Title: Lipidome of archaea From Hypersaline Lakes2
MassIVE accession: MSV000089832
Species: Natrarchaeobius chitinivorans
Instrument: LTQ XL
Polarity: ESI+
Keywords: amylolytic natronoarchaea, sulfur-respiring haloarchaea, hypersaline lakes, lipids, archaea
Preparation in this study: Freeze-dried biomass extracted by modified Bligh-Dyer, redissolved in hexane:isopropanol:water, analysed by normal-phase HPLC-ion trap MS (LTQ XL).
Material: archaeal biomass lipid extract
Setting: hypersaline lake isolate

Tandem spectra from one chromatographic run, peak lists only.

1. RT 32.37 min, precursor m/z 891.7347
mz: 675.833 rel: 100
mz: 257.008 rel: 97
mz: 457.505 rel: 57
mz: 593.474 rel: 37
mz: 676.766 rel: 26
mz: 611.470 rel: 24
mz: 889.703 rel: 7
mz: 756.593 rel: 6
mz: 612.506 rel: 6
mz: 737.709 rel: 5

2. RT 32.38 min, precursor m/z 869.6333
mz: 571.437 rel: 100
mz: 235.067 rel: 57
mz: 337.395 rel: 56
mz: 435.405 rel: 34
mz: 589.351 rel: 32
mz: 357.410 rel: 16
mz: 590.309 rel: 13
mz: 217.047 rel: 9
mz: 572.532 rel: 8
mz: 515.516 rel: 7
mz: 436.439 rel: 6
mz: 267.171 rel: 5
mz: 339.241 rel: 4

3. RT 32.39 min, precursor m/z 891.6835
mz: 257.042 rel: 100
mz: 457.412 rel: 95
mz: 675.862 rel: 76
mz: 593.458 rel: 34
mz: 611.456 rel: 31
mz: 676.869 rel: 30
mz: 458.441 rel: 16
mz: 889.856 rel: 6
mz: 737.960 rel: 5
mz: 594.500 rel: 5
mz: 238.900 rel: 5

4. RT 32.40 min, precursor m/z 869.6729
mz: 571.455 rel: 100
mz: 235.064 rel: 64
mz: 435.469 rel: 62
mz: 589.415 rel: 50
mz: 515.440 rel: 27
mz: 357.362 rel: 20
mz: 217.116 rel: 20
mz: 436.414 rel: 15
mz: 851.561 rel: 13
mz: 572.505 rel: 12
mz: 491.377 rel: 6
mz: 254.088 rel: 4

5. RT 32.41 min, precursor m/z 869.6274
mz: 571.488 rel: 100
mz: 235.102 rel: 43
mz: 515.398 rel: 40
mz: 435.417 rel: 34
mz: 589.372 rel: 30
mz: 216.826 rel: 22
mz: 357.344 rel: 14
mz: 572.603 rel: 13
mz: 210.975 rel: 8
mz: 851.774 rel: 8
mz: 338.827 rel: 7
mz: 590.279 rel: 6
mz: 653.855 rel: 4

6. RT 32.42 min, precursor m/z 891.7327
mz: 457.422 rel: 100
mz: 256.944 rel: 98
mz: 675.853 rel: 76
mz: 676.866 rel: 31
mz: 593.398 rel: 28
mz: 611.429 rel: 12
mz: 458.496 rel: 11
mz: 612.476 rel: 8
mz: 889.659 rel: 7
mz: 737.908 rel: 7
mz: 258.138 rel: 6

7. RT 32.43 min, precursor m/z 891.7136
mz: 457.385 rel: 100
mz: 257.101 rel: 87
mz: 675.861 rel: 84
mz: 593.423 rel: 41
mz: 611.549 rel: 27
mz: 676.773 rel: 27
mz: 458.507 rel: 15
mz: 594.456 rel: 12
mz: 677.900 rel: 10
mz: 737.833 rel: 6

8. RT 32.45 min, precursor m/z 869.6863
mz: 235.049 rel: 100
mz: 571.442 rel: 98
mz: 435.454 rel: 96
mz: 589.375 rel: 68
mz: 337.408 rel: 64
mz: 515.310 rel: 48
mz: 217.101 rel: 21
mz: 590.522 rel: 14
mz: 290.860 rel: 12
mz: 355.302 rel: 11
mz: 572.434 rel: 11
mz: 516.421 rel: 7
mz: 295.339 rel: 5
mz: 635.364 rel: 4

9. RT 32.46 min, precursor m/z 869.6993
mz: 589.496 rel: 100
mz: 235.085 rel: 92
mz: 571.462 rel: 88
mz: 357.341 rel: 45
mz: 435.329 rel: 45
mz: 217.076 rel: 36
mz: 515.387 rel: 32
mz: 572.621 rel: 24
mz: 339.370 rel: 19
mz: 436.484 rel: 15
mz: 590.465 rel: 14
mz: 319.386 rel: 12
mz: 516.508 rel: 11
mz: 338.394 rel: 9
mz: 573.559 rel: 8
mz: 355.053 rel: 8
mz: 211.219 rel: 8
mz: 635.405 rel: 7

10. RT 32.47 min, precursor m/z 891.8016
mz: 257.033 rel: 100
mz: 675.834 rel: 87
mz: 457.552 rel: 59
mz: 611.368 rel: 40
mz: 676.868 rel: 26
mz: 593.305 rel: 20
mz: 458.374 rel: 13
mz: 737.618 rel: 9
mz: 594.518 rel: 8
mz: 612.410 rel: 8
mz: 677.975 rel: 6
mz: 738.820 rel: 6
mz: 257.957 rel: 5

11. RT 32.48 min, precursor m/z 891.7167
mz: 257.022 rel: 100
mz: 457.372 rel: 76
mz: 675.714 rel: 72
mz: 611.489 rel: 38
mz: 676.774 rel: 31
mz: 593.390 rel: 15
mz: 737.923 rel: 10
mz: 594.663 rel: 9
mz: 890.159 rel: 8
mz: 612.736 rel: 5

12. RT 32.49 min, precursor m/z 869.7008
mz: 571.423 rel: 100
mz: 234.984 rel: 55
mz: 435.410 rel: 45
mz: 589.448 rel: 38
mz: 337.406 rel: 38
mz: 515.369 rel: 31
mz: 357.363 rel: 21
mz: 572.566 rel: 8
mz: 216.965 rel: 6
mz: 223.278 rel: 5
mz: 291.096 rel: 4
